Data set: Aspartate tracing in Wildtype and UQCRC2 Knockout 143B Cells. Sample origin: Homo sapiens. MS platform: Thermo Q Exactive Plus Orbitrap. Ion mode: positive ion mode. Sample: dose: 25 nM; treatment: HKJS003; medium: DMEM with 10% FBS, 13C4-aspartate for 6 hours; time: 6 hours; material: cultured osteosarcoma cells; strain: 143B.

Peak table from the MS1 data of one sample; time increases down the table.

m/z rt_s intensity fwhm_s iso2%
235.080 9 4.1e4 23 -
270.242 9 2.8e4 9 -
215.150 10 1.4e5 9 -
208.181 10 1.2e5 9 -
171.145 10 1.0e5 26 -
215.143 10 6.6e4 10 -
216.152 10 6.2e4 25 -
116.118 10 6.0e4 20 -
259.180 10 4.2e4 12 -
158.082 10 4.1e4 19 -
223.169 12 3.3e4 16 -
168.157 12 3.0e4 9 -
224.044 12 2.9e4 19 -
876.798 13 3.9e4 67 -
195.088 13 3.4e4 22 -
528.409 13 3.1e4 34 -
103.956 15 2.3e5 13 -
382.041 15 1.1e5 16 -
105.954 15 9.1e4 12 -
226.912 15 8.3e4 10 -
224.914 15 8.1e4 12 -
543.339 15 3.8e4 6 -
82.066 15 2.8e4 18 -
212.091 18 1.8e5 15 -
210.028 18 4.7e4 70 -
384.221 18 3.7e4 22 -
121.101 18 3.4e4 13 -
227.127 18 2.8e4 15 -
104.037 19 3.2e4 12 -
278.247 19 3.0e4 9 -
332.185 19 2.6e4 10 -
256.175 20 3.4e4 42 -
98.060 20 2.9e4 18 -
192.175 22 4.0e4 48 -
521.326 22 3.6e4 12 -
126.066 22 3.5e4 18 -
341.396 23 2.8e4 13 -
164.143 23 2.8e4 23 -
74.095 25 8.6e4 22 -
176.093 26 3.7e4 19 -
167.118 26 2.8e4 23 -
162.091 26 2.7e4 9 -
433.254 26 2.6e4 9 -
822.751 28 4.2e4 64 -
178.159 28 3.4e4 72 -
93.070 28 2.3e4 16 -
211.126 29 4.6e4 20 -
316.284 29 3.1e4 63 -
88.079 31 4.1e4 16 -
836.766 31 3.1e4 18 -
214.180 31 3.1e4 32 -
267.195 32 3.6e4 7 -
98.072 32 3.1e4 15 -
153.102 32 2.7e4 9 -
760.461 34 5.0e4 64 -
171.157 34 4.4e4 18 -
209.013 34 3.5e4 44 -
193.002 35 4.7e4 72 -
659.479 35 3.7e4 16 -
134.060 35 3.4e4 23 -
304.299 35 3.3e4 16 -
267.143 35 3.2e4 16 -
230.247 35 3.1e4 12 -
179.118 35 2.6e4 10 -
437.164 37 5.6e4 13 -
105.954 37 4.8e4 16 -
565.352 37 3.9e4 51 -
431.384 37 2.8e4 16 -
198.149 38 3.3e4 38 -
340.196 38 3.1e4 16 -
122.071 38 2.9e4 15 -
308.279 38 2.9e4 15 -
167.118 38 2.9e4 29 -
686.554 38 2.8e4 9 -
282.279 38 2.6e4 9 -
212.091 39 1.9e5 23 -
187.107 39 4.1e4 38 -
264.195 39 3.5e4 20 -
242.174 39 3.4e4 15 -
296.170 39 2.8e4 20 -
488.394 41 3.5e4 13 -
235.205 41 3.0e4 13 -
125.096 42 2.8e4 28 -
157.988 44 3.1e4 16 -
278.247 44 2.3e4 15 -
122.060 45 3.0e4 28 -
637.467 45 2.8e4 6 -
199.170 45 2.5e4 9 -
214.142 47 6.5e4 19 -
138.055 47 4.1e4 38 -
204.138 47 4.0e4 39 -
716.435 47 3.8e4 72 -
423.182 48 5.1e4 69 -
106.086 48 4.2e4 20 -
253.216 48 4.0e4 76 -
257.164 48 3.7e4 7 -
125.082 48 3.5e4 60 -
572.435 48 3.3e4 7 -
98.060 48 3.0e4 9 -
659.480 48 2.8e4 10 -
517.428 50 3.7e4 66 -
195.088 50 3.5e4 20 -
152.100 50 3.1e4 35 -
521.326 50 3.0e4 25 -
615.454 50 2.7e4 18 -
140.070 50 2.7e4 10 -
164.143 50 2.3e4 9 -
215.143 51 4.6e4 15 -
202.122 51 4.6e4 34 -
214.159 51 4.0e4 36 -
902.813 51 3.7e4 22 -
212.164 51 3.5e4 26 -
353.185 51 3.5e4 10 -
151.112 51 3.3e4 19 -
216.151 51 3.1e4 26 -
101.071 51 3.1e4 10 -
158.082 51 3.0e4 9 -
173.165 51 2.9e4 10 -
213.112 51 2.7e4 15 -
177.127 51 2.7e4 19 -
143.081 51 2.5e4 9 -
435.166 53 8.3e4 12 -
158.129 53 7.2e4 12 -
198.196 53 4.9e4 55 -
270.214 53 4.6e4 50 -
290.074 53 4.4e4 10 -
146.117 53 4.0e4 22 -
211.126 53 4.0e4 12 -
282.279 53 3.6e4 22 -
148.112 53 3.3e4 9 -
220.169 53 3.1e4 41 -
134.096 53 3.1e4 18 -
396.331 53 3.0e4 31 -
452.279 53 2.5e4 16 -
137.096 54 3.9e4 66 -
201.105 54 3.2e4 53 -
484.383 54 2.9e4 12 -
176.107 54 2.4e4 9 -
145.985 56 1.4e5 7 -
157.097 56 3.4e4 50 -
156.980 56 3.2e4 28 -
380.336 56 3.0e4 12 -
76.076 56 2.5e4 31 -
904.829 58 2.9e4 12 -
223.169 60 3.3e4 29 -
838.782 60 3.2e4 10 -
565.854 60 3.0e4 9 -
182.117 61 4.6e4 64 -
212.033 61 2.6e4 9 -
147.055 63 4.1e4 63 -
126.066 63 3.4e4 26 -
185.082 63 3.3e4 26 -
210.112 63 3.2e4 12 -
157.988 63 2.8e4 9 -
130.154 64 4.9e4 53 -
235.080 64 4.7e4 45 -
220.133 64 4.2e4 35 -
186.149 64 3.5e4 38 -
125.096 64 3.3e4 19 -
176.093 64 3.2e4 22 -
115.054 64 3.1e4 10 -
220.206 64 2.9e4 9 -
237.184 64 2.9e4 9 -
130.164 66 4.6e4 25 -
107.086 66 3.7e4 31 -
295.226 66 3.5e4 34 -
193.095 66 3.5e4 36 -
104.037 66 3.4e4 48 -
144.065 66 3.4e4 12 -
139.050 67 4.9e4 70 -
206.154 67 4.0e4 50 -
159.157 67 3.7e4 63 -
134.060 67 3.5e4 18 -
185.128 67 3.1e4 22 -
158.986 69 4.0e4 25 -
214.142 69 3.2e4 15 -
101.071 69 2.5e4 16 -
435.166 70 9.9e4 20 -
290.074 70 5.9e4 16 -
187.096 70 4.6e4 57 -
212.081 70 4.0e4 26 -
193.158 70 3.7e4 7 -
208.133 70 3.7e4 54 -
396.331 70 3.3e4 13 -
211.126 70 3.2e4 12 -
206.190 70 3.0e4 39 -
192.102 70 2.9e4 23 -
206.117 70 2.8e4 15 -
209.013 70 2.6e4 12 -
382.041 72 1.0e5 7 -
105.954 72 8.7e4 7 -
195.138 72 4.4e4 18 -
73.029 72 3.5e4 64 -
251.070 72 3.4e4 13 -
458.383 72 3.4e4 26 -
149.013 72 3.4e4 63 -
242.174 72 3.3e4 29 -
440.357 72 3.2e4 12 -
300.216 72 3.0e4 32 -
157.097 72 2.9e4 9 -
